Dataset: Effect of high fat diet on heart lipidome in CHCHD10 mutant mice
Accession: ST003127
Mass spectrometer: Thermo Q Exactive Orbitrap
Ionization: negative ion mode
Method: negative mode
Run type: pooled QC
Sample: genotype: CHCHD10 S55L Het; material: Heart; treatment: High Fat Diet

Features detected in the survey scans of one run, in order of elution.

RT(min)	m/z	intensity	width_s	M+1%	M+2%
0.03	335.862	3.2e5	3	-	-
0.03	249.978	1.7e5	7	-	-
0.03	235.926	1.7e5	4	-	-
0.03	338.859	1.5e5	3	-	-
0.03	484.789	1.3e5	3	26	-
0.03	334.864	1.0e5	3	-	-
0.05	326.830	9.3e4	11	-	-
0.08	231.932	1.2e5	6	-	-
0.09	305.082	9.0e4	3	21	-
0.14	466.817	1.1e5	49	-	-
0.18	320.887	1.2e5	106	-	-
1.78	687.051	1.8e5	7	26	-
1.78	703.017	9.4e4	6	24	-
1.79	628.057	4.8e5	5	19	7
1.79	706.000	1.6e5	5	22	27
1.79	690.028	1.4e5	5	20	-
1.79	806.132	1.3e5	11	36	-
1.79	718.989	1.2e5	6	22	35
1.79	727.983	1.0e5	8	29	23
1.79	587.030	9.9e4	3	18	-
1.80	325.185	1.6e5	107	22	-
1.80	658.986	1.1e5	5	-	-
1.80	670.047	9.9e4	3	-	-
1.80	659.992	8.7e4	4	-	-
1.81	613.140	4.8e5	6	21	8
1.81	560.081	4.2e5	7	-	-
1.81	629.135	1.3e5	5	-	-
1.81	574.060	1.1e5	5	-	-
1.81	989.322	9.7e4	5	-	-
1.81	339.200	9.4e4	39	25	-
1.81	560.140	9.3e4	4	-	-
1.81	332.031	8.3e4	8	-	-
1.84	533.106	8.4e5	6	17	-
1.84	695.083	6.1e5	5	-	-
1.84	536.114	5.1e5	5	-	-
1.84	553.128	3.6e5	5	22	-
1.84	540.054	3.4e5	6	-	-
1.84	445.053	3.3e5	7	14	-
1.84	600.112	3.2e5	6	22	-
1.84	446.965	2.9e5	4	-	-
1.84	662.103	2.4e5	6	26	-
1.84	353.048	2.0e5	5	-	-
1.84	711.220	2.0e5	5	-	-
1.84	686.143	2.0e5	6	36	-
1.84	542.070	1.8e5	6	-	-
1.84	405.074	1.6e5	6	-	-
1.84	336.039	1.5e5	4	-	-
1.84	728.153	1.5e5	6	-	-
1.84	428.027	1.2e5	6	-	-
1.84	421.075	1.2e5	5	-	-
1.84	1266.987	1.1e5	110	-	-
1.84	535.038	8.2e4	5	-	-
1.86	362.051	9.3e5	8	10	-
1.86	336.016	6.8e5	8	-	-
1.86	330.047	5.9e5	5	-	-
1.86	323.029	5.2e5	8	-	-
1.86	325.107	4.2e5	6	-	-
1.86	253.050	4.0e5	6	-	-
1.86	308.099	3.5e5	6	-	-
1.86	611.145	3.5e5	6	-	-
1.86	298.024	3.3e5	6	-	-
1.86	325.015	2.7e5	7	-	-
1.86	665.215	2.7e5	5	-	-
1.86	239.034	2.5e5	5	-	-
1.86	302.055	2.4e5	6	-	-
1.86	290.172	2.2e5	7	-	-
1.86	322.045	2.0e5	8	-	-
1.86	236.023	1.9e5	5	-	-
1.86	300.049	1.9e5	8	-	-
1.86	289.033	1.7e5	8	-	-
1.86	215.010	1.5e5	107	-	-
1.86	356.059	1.4e5	4	-	-
1.86	230.151	1.4e5	7	-	-
1.86	225.040	1.3e5	9	-	-
1.86	293.176	9.3e4	112	-	-
1.86	274.177	9.2e4	8	-	-
1.89	414.043	9.4e5	6	-	-
1.89	242.080	9.0e5	8	-	-
1.89	229.012	8.6e5	15	-	-
1.89	302.101	8.3e5	6	-	-
1.89	300.039	5.7e5	6	-	-
1.89	549.167	4.4e5	6	-	-
1.89	340.989	2.0e5	8	-	-
1.89	437.009	1.9e5	6	-	-
1.89	644.031	1.9e5	6	-	-
1.89	507.083	1.6e5	8	-	-
1.89	327.010	1.1e5	5	-	-
1.91	430.017	5.7e5	6	-	-
1.91	258.062	5.4e5	6	-	-
1.91	217.035	4.7e5	8	-	-
1.91	452.983	4.2e5	6	-	-
1.91	399.099	3.7e5	14	-	-
1.91	404.014	3.3e5	9	-	-
1.91	214.049	3.2e5	12	-	-
1.91	272.089	2.7e5	20	-	-
1.91	387.115	2.1e5	8	-	-
1.91	523.057	1.8e5	14	-	-
1.91	429.126	1.6e5	8	-	-
1.91	296.999	1.3e5	8	-	-
1.91	357.998	1.3e5	6	-	-
1.91	220.029	1.3e5	12	-	-
1.91	206.103	1.1e5	11	-	-
1.94	357.089	9.1e5	12	-	-
1.94	229.023	4.0e5	11	-	-
1.94	313.113	3.9e5	6	-	-
1.94	251.032	3.7e5	6	-	-
1.94	203.995	3.6e5	6	-	-
1.94	241.960	3.2e5	5	-	-
1.94	352.122	3.0e5	6	-	-
1.94	388.957	2.8e5	6	-	-
1.94	251.989	2.8e5	9	-	-
1.94	203.020	2.6e5	6	-	-
1.94	257.934	2.3e5	6	-	-
1.94	267.963	2.0e5	9	-	-
1.94	332.956	1.8e5	8	-	-
1.94	214.033	1.5e5	9	-	-
1.94	531.992	1.5e5	8	-	-
1.94	333.977	1.4e5	8	-	-
1.94	282.011	1.3e5	8	-	-
1.94	373.972	1.3e5	15	-	-
1.94	299.097	1.1e5	9	-	-
1.94	297.010	1.1e5	6	-	-
1.97	207.969	9.2e5	9	-	-
1.97	298.114	7.3e5	9	-	-
1.97	275.956	7.0e5	8	-	-
1.97	344.936	6.6e5	8	-	-
1.97	510.010	6.3e5	11	-	-
1.97	360.911	6.3e5	8	-	-
1.97	259.982	6.3e5	8	-	-
1.97	377.086	6.2e5	8	-	-
1.97	283.114	5.3e5	8	-	-
1.97	491.933	5.2e5	6	-	-
1.97	323.088	5.2e5	9	-	-
1.97	494.036	4.9e5	9	-	-
1.97	265.048	4.8e5	6	-	-
1.97	493.931	4.2e5	5	-	-
1.97	523.991	4.1e5	8	-	-
1.97	325.125	4.1e5	6	-	-
1.97	286.060	4.0e5	9	-	-
1.97	493.052	4.0e5	8	-	-
1.97	359.918	3.9e5	8	-	-
1.97	366.965	3.9e5	8	-	-
1.97	493.969	3.9e5	8	-	-
1.97	350.991	3.7e5	8	-	-
1.97	428.898	3.5e5	6	-	-
1.97	453.073	3.4e5	8	-	-
1.97	420.866	3.4e5	6	-	-
1.97	404.930	3.4e5	8	-	-
1.97	480.869	3.3e5	6	-	-
1.97	476.006	3.1e5	5	-	-
1.97	222.098	3.1e5	9	-	-
1.97	422.953	3.1e5	8	-	-
1.97	349.889	3.1e5	6	-	-
1.97	218.994	3.0e5	6	-	-
1.97	390.964	2.9e5	6	-	-
1.97	343.943	2.9e5	6	-	-
1.97	424.055	2.9e5	6	-	-
1.97	529.935	2.8e5	5	-	-
1.97	452.138	2.8e5	6	-	-
1.97	219.978	2.7e5	8	-	-
1.97	429.008	2.6e5	8	-	-
1.97	337.053	2.6e5	12	-	-
1.97	383.114	2.5e5	12	-	-
1.97	434.953	2.4e5	6	-	-
1.97	260.072	2.3e5	5	-	-
1.97	376.008	2.3e5	9	-	-
1.97	295.030	2.3e5	8	-	-
1.97	354.027	2.2e5	12	-	-
1.97	522.888	2.2e5	8	-	-
1.97	316.982	2.0e5	8	-	-
1.97	311.014	2.0e5	6	-	-
1.97	454.901	1.9e5	8	-	-
1.97	381.110	1.9e5	9	-	-
1.97	205.992	1.9e5	6	-	-
1.97	412.924	1.9e5	6	-	-
1.97	267.006	1.8e5	8	-	-
1.97	368.962	1.8e5	5	-	-
1.97	547.966	1.7e5	8	-	-
1.97	444.872	1.7e5	6	-	-
1.97	353.027	1.6e5	6	-	-
1.97	501.963	1.6e5	6	-	-
1.97	365.991	1.6e5	9	-	-
1.97	318.003	1.6e5	9	-	-
1.97	381.965	1.5e5	8	-	-
1.97	421.993	1.2e5	8	-	-
1.97	528.943	1.1e5	8	-	-
1.99	612.920	9.6e5	6	-	-
1.99	471.070	9.3e5	11	11	-
1.99	580.972	8.6e5	6	-	-
1.99	341.006	8.6e5	8	-	-
1.99	214.024	8.5e5	9	-	-
1.99	325.032	8.3e5	8	-	-
1.99	256.050	8.2e5	9	-	-
1.99	523.881	7.8e5	6	-	-
1.99	431.091	7.6e5	11	-	-
1.99	440.028	6.7e5	6	-	-
1.99	577.040	6.6e5	8	-	-
1.99	466.123	6.6e5	9	-	-
1.99	346.972	6.4e5	8	-	-
1.99	268.070	6.2e5	11	-	-
1.99	569.908	6.1e5	6	-	-
1.99	420.125	6.1e5	8	-	-
1.99	299.088	5.9e5	9	-	-
1.99	347.113	5.8e5	8	-	-
1.99	252.055	5.8e5	9	-	-
1.99	503.976	5.8e5	6	14	52
1.99	565.045	5.7e5	6	-	-
1.99	217.030	5.6e5	9	-	-
1.99	509.904	5.6e5	6	-	-
1.99	315.025	5.5e5	8	-	-
1.99	258.075	5.5e5	11	-	-
1.99	521.033	5.4e5	5	-	-
1.99	406.937	5.3e5	8	-	-
1.99	385.148	5.3e5	6	-	-
1.99	456.001	4.8e5	8	-	-
1.99	509.027	4.8e5	9	43	-
1.99	543.062	4.7e5	6	-	-
1.99	598.942	4.3e5	5	-	-
1.99	419.021	4.3e5	9	-	-
1.99	422.911	4.3e5	8	-	-
1.99	581.018	4.3e5	8	-	-
1.99	603.001	4.1e5	9	-	-
1.99	451.946	4.1e5	6	-	-
1.99	718.029	4.1e5	5	-	-
1.99	531.951	4.1e5	6	-	-
1.99	553.934	3.9e5	6	-	-
1.99	358.093	3.9e5	9	-	-
1.99	354.965	3.9e5	9	-	-
1.99	343.003	3.9e5	8	-	-
1.99	507.003	3.8e5	6	-	-
1.99	517.937	3.8e5	6	-	-
1.99	680.073	3.8e5	6	-	-
1.99	438.927	3.7e5	8	-	-
1.99	505.106	3.7e5	6	-	-
1.99	361.020	3.6e5	8	-	-
1.99	314.087	3.6e5	9	-	-
1.99	488.003	3.5e5	6	-	-
1.99	435.971	3.5e5	6	-	-
1.99	469.047	3.4e5	11	-	-
1.99	547.925	3.4e5	6	-	-
1.99	515.959	3.3e5	8	-	-
1.99	525.878	3.3e5	6	-	-
1.99	295.001	3.2e5	11	-	-
1.99	285.113	3.1e5	9	-	-
1.99	462.058	3.1e5	5	-	-
1.99	455.030	3.0e5	6	-	-
1.99	411.992	3.0e5	6	-	-
1.99	732.876	3.0e5	6	-	-
1.99	407.099	3.0e5	8	-	-
1.99	539.005	2.9e5	5	-	-
1.99	410.127	2.9e5	6	-	-
1.99	444.981	2.8e5	9	-	-
1.99	583.096	2.8e5	8	-	-
1.99	451.099	2.8e5	11	-	-
1.99	740.012	2.8e5	6	-	-
1.99	504.086	2.7e5	6	-	-
1.99	412.159	2.6e5	6	-	-
1.99	509.943	2.6e5	6	-	-
1.99	327.029	2.6e5	11	-	-
1.99	398.143	2.6e5	8	-	-
1.99	338.991	2.5e5	6	-	-
1.99	564.997	2.5e5	8	-	-
1.99	672.875	2.4e5	6	-	-
1.99	494.056	2.4e5	8	-	-
1.99	376.994	2.3e5	8	-	-
1.99	434.996	2.3e5	6	-	-
1.99	446.084	2.3e5	8	-	-
1.99	265.995	2.2e5	11	-	-
1.99	375.891	2.2e5	9	-	-
1.99	330.070	2.2e5	9	-	-
1.99	533.910	2.1e5	6	-	-
1.99	508.017	2.1e5	6	-	-
1.99	370.940	2.1e5	9	-	-
1.99	269.054	2.0e5	9	-	-
1.99	329.087	1.6e5	9	-	-
1.99	884.931	1.0e5	9	-	-
1.99	250.020	9.0e4	11	-	-
2.02	289.068	8.8e5	9	-	-
2.02	282.084	8.8e5	11	-	-
2.02	593.015	8.6e5	6	-	-
2.02	436.098	7.8e5	9	24	-
2.02	499.051	6.3e5	6	-	-
2.02	389.131	5.8e5	6	-	-
2.02	293.049	5.8e5	6	-	-
2.02	362.121	5.7e5	6	-	-
2.02	498.032	4.2e5	8	-	-
2.02	452.082	4.1e5	8	-	-
2.02	336.091	3.8e5	6	-	-
2.02	403.006	3.8e5	9	-	-
2.02	403.046	3.7e5	9	-	-
2.02	251.018	3.4e5	6	-	-
2.02	514.005	3.3e5	6	-	-
2.02	599.069	2.8e5	6	-	-
2.02	225.062	2.7e5	9	-	-
2.02	471.986	2.3e5	8	-	-
2.02	228.064	2.2e5	18	-	-
2.02	755.984	2.1e5	5	-	-
2.02	565.976	2.1e5	6	-	-
2.02	280.011	1.9e5	8	-	-
2.02	371.132	1.8e5	5	-	-
2.02	236.478	1.6e5	6	-	-
2.02	384.955	1.6e5	5	-	-
2.02	256.060	1.5e5	12	-	-
2.02	421.017	8.7e4	15	-	-
2.02	333.873	8.5e4	8	-	-
2.04	298.024	7.5e5	8	-	-
2.04	287.002	6.9e5	8	-	-
2.04	316.034	6.2e5	8	-	-
2.04	266.089	5.8e5	9	-	-
2.04	365.050	5.3e5	9	-	-
2.04	535.154	4.3e5	8	-	-
2.04	573.110	2.9e5	6	-	-
2.04	372.105	2.5e5	5	-	-
2.04	387.032	2.4e5	8	-	-
2.04	265.020	2.0e5	11	-	-
2.04	282.028	1.7e5	5	-	-
2.04	295.985	1.7e5	6	-	-
2.04	320.062	1.6e5	6	-	-
2.04	315.071	1.5e5	12	-	-
2.04	292.067	1.3e5	5	-	-
2.04	384.036	1.2e5	20	-	-
2.07	208.986	4.8e5	10	-	-
2.07	276.041	2.4e5	8	-	-
2.07	319.078	1.6e5	6	-	-
2.07	512.268	1.3e5	7	-	-
2.07	307.073	1.2e5	11	-	-
2.07	302.052	1.1e5	6	-	-
2.07	239.077	1.0e5	5	-	-
2.07	366.015	1.0e5	6	-	-
2.09	395.061	7.1e5	7	13	8
2.09	269.088	6.3e5	11	11	-
2.09	258.050	4.6e5	9	-	-
2.09	379.087	4.2e5	6	-	-
2.09	273.049	2.6e5	6	-	-
2.09	247.063	2.4e5	5	-	-
2.09	343.118	1.4e5	5	-	-
2.09	405.047	1.3e5	5	-	-
2.09	253.993	1.3e5	6	-	-
2.09	319.983	9.7e4	5	-	-
2.09	332.097	9.4e4	5	-	-
2.12	277.073	7.8e5	6	11	16
2.12	236.021	6.9e5	6	-	-
2.12	201.038	4.1e5	7	-	-
2.12	357.105	3.7e5	9	15	-
2.12	224.957	3.5e5	7	-	-
2.12	364.107	2.6e5	5	-	-
2.12	242.075	2.0e5	7	-	-
2.12	276.077	1.8e5	7	-	-
2.12	274.033	1.8e5	6	-	-
2.12	257.075	1.6e5	8	-	-
2.12	392.120	1.3e5	6	-	-
2.12	366.052	1.0e5	8	-	-
2.12	346.091	8.5e4	4	-	-
2.12	250.130	8.2e4	5	-	-
2.15	359.125	3.0e5	8	-	-
2.15	431.141	8.9e4	6	-	-
2.16	277.123	6.8e5	8	11	-
2.16	241.974	4.5e5	21	-	-
2.16	367.154	1.2e5	6	-	-
2.16	331.084	1.1e5	6	-	-
2.16	498.289	1.1e5	8	-	-
2.16	560.276	9.6e4	5	-	-
2.17	355.110	2.4e5	7	-	-
2.17	233.067	2.0e5	10	-	-
2.17	409.165	1.3e5	8	16	-
2.17	264.044	1.2e5	11	-	-
2.19	323.098	5.6e5	8	15	-
2.19	261.134	1.9e5	7	-	-
2.19	402.138	9.3e4	6	-	-
2.19	244.968	7.6e5	21	21	-
2.19	269.043	5.2e5	8	-	-
2.19	271.040	1.5e5	7	-	-
2.21	245.966	2.3e5	20	-	-
2.22	298.943	1.0e5	6	-	-
2.22	225.957	1.0e5	20	-	-
2.27	313.120	2.4e5	14	19	-
2.29	271.999	9.4e4	6	-	-
2.37	250.951	1.8e5	26	-	-
2.37	329.115	1.5e5	9	-	-
2.37	366.999	8.5e4	13	-	-
2.38	334.000	1.7e5	26	16	-
2.39	321.946	1.3e5	19	-	-
2.39	345.964	1.2e5	21	-	-
2.40	369.228	2.3e5	11	-	-
2.43	464.183	1.1e5	21	29	-
2.54	287.958	3.6e5	34	-	-
2.58	242.176	1.9e5	9	15	-
2.60	497.168	8.9e4	18	-	-
2.64	447.135	1.6e5	9	24	-
2.70	329.234	3.4e5	9	21	3
2.70	353.234	8.9e4	8	28	-
2.81	356.915	9.3e4	35	-	-
2.82	327.218	9.3e4	12	21	-
2.86	453.286	1.1e5	8	30	6
2.88	407.281	9.2e4	8	25	-
2.97	200.859	8.7e4	43	-	-
3.14	258.901	1.6e5	42	-	-
3.18	581.242	2.3e5	10	40	-
3.28	492.181	8.5e4	8	-	-
3.28	499.260	8.2e4	8	-	-
